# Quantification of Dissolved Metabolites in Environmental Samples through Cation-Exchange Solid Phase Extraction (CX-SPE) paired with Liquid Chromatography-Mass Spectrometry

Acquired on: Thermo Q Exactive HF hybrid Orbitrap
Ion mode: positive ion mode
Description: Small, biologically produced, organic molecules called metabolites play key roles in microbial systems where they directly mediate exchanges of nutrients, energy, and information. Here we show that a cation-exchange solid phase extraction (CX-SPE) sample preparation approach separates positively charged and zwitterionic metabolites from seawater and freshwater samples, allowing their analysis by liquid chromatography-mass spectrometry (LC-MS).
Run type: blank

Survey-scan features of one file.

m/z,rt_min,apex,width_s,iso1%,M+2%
141.066,2.27,1.9e4,10,-,-
394.190,2.28,8.1e4,7,-,-
142.098,2.28,8.0e4,6,-,-
186.113,2.28,5.4e4,5,-,-
229.118,2.28,3.9e4,25,-,-
82.066,2.28,3.6e4,10,-,-
249.124,2.28,3.2e4,25,-,-
158.081,2.28,3.1e4,29,-,-
145.097,2.28,2.8e4,40,-,-
268.155,2.28,2.7e4,34,-,-
128.071,2.28,2.4e4,28,-,-
257.153,2.30,9.9e4,42,-,-
160.097,2.30,5.7e4,31,-,-
438.179,2.30,5.1e4,17,-,-
315.301,2.30,4.2e4,12,-,-
474.145,2.30,3.3e4,23,-,-
439.211,2.30,3.0e4,18,-,-
168.113,2.30,2.7e4,48,-,-
195.088,2.30,2.7e4,56,-,-
154.098,2.30,2.6e4,41,-,-
164.067,2.30,2.5e4,30,-,-
216.066,2.30,2.3e4,17,-,-
251.055,2.30,2.2e4,28,-,-
416.215,2.30,2.1e4,26,-,-
167.082,2.30,1.7e4,8,-,-
329.280,2.32,4.7e4,28,-,-
150.113,2.32,2.6e4,34,-,-
281.150,2.32,2.5e4,29,-,-
153.066,2.32,2.1e4,7,-,-
164.093,2.32,2.0e4,14,-,-
100.051,2.32,1.8e4,8,-,-
230.248,2.33,8.0e4,89,-,-
505.222,2.33,8.0e4,21,27,-
656.253,2.33,6.9e4,26,27,-
354.337,2.33,5.6e4,5,-,-
336.148,2.33,5.1e4,15,-,-
615.262,2.33,4.4e4,24,-,-
467.147,2.33,3.7e4,20,-,-
475.297,2.33,3.2e4,33,-,-
315.158,2.33,2.7e4,34,-,-
252.049,2.33,2.3e4,45,-,-
613.245,2.33,2.3e4,22,-,-
245.113,2.33,2.2e4,10,-,-
258.279,2.33,1.9e4,12,-,-
540.535,2.33,1.8e4,6,-,-
366.211,2.33,1.8e4,13,-,-
242.285,2.33,1.5e4,8,-,-
113.091,2.35,6.5e4,54,-,-
503.124,2.35,6.4e4,57,-,-
578.275,2.35,4.1e4,26,-,-
524.216,2.35,3.0e4,19,-,-
391.190,2.35,2.5e4,43,-,-
318.300,2.35,1.9e4,6,-,-
123.041,2.36,5.0e4,35,-,-
461.139,2.38,3.7e4,20,-,-
382.201,2.38,3.7e4,34,-,-
252.138,2.38,3.6e4,42,-,-
280.121,2.38,3.3e4,23,-,-
297.181,2.38,2.7e4,9,-,-
354.051,2.38,2.2e4,26,-,-
234.185,2.38,1.9e4,6,-,-
89.035,2.38,1.8e4,8,-,-
119.090,2.38,1.7e4,9,-,-
198.124,2.39,5.3e4,15,-,-
323.057,2.39,3.6e4,61,-,-
410.184,2.39,3.3e4,34,-,-
550.709,2.39,2.5e4,23,-,-
340.123,2.41,1.6e4,9,-,-
259.166,2.41,1.6e4,5,-,-
94.046,2.43,3.1e4,14,-,-
212.258,2.43,1.7e4,8,-,-
141.139,2.43,1.4e4,6,-,-
504.124,2.44,2.1e4,21,-,-
77.039,2.44,2.0e4,7,-,-
119.086,2.44,1.8e4,13,-,-
405.054,2.46,7.8e4,390,-,-
139.988,2.46,3.8e4,44,-,-
226.211,2.46,2.7e4,30,-,-
385.197,2.46,2.7e4,13,-,-
215.103,2.46,2.7e4,17,-,-
130.061,2.46,2.1e4,30,-,-
245.079,2.46,1.9e4,4,-,-
316.321,2.46,1.6e4,8,-,-
226.129,2.47,6.6e4,12,-,-
96.056,2.47,6.6e4,22,-,-
112.062,2.47,6.5e4,16,-,-
120.056,2.47,3.7e4,16,-,-
411.261,2.47,2.2e4,18,-,-
101.108,2.47,1.5e4,18,-,-
140.986,2.49,2.0e4,22,-,-
70.041,2.49,1.8e4,16,-,-
85.051,2.49,1.8e4,9,-,-
121.076,2.49,1.7e4,7,-,-
369.101,2.50,2.6e4,10,-,-
422.203,2.50,2.4e4,33,-,-
227.184,2.50,2.1e4,5,-,-
251.985,2.50,2.0e4,24,-,-
234.185,2.50,1.7e4,8,-,-
256.264,2.50,1.7e4,16,-,-
396.169,2.52,3.7e4,63,-,-
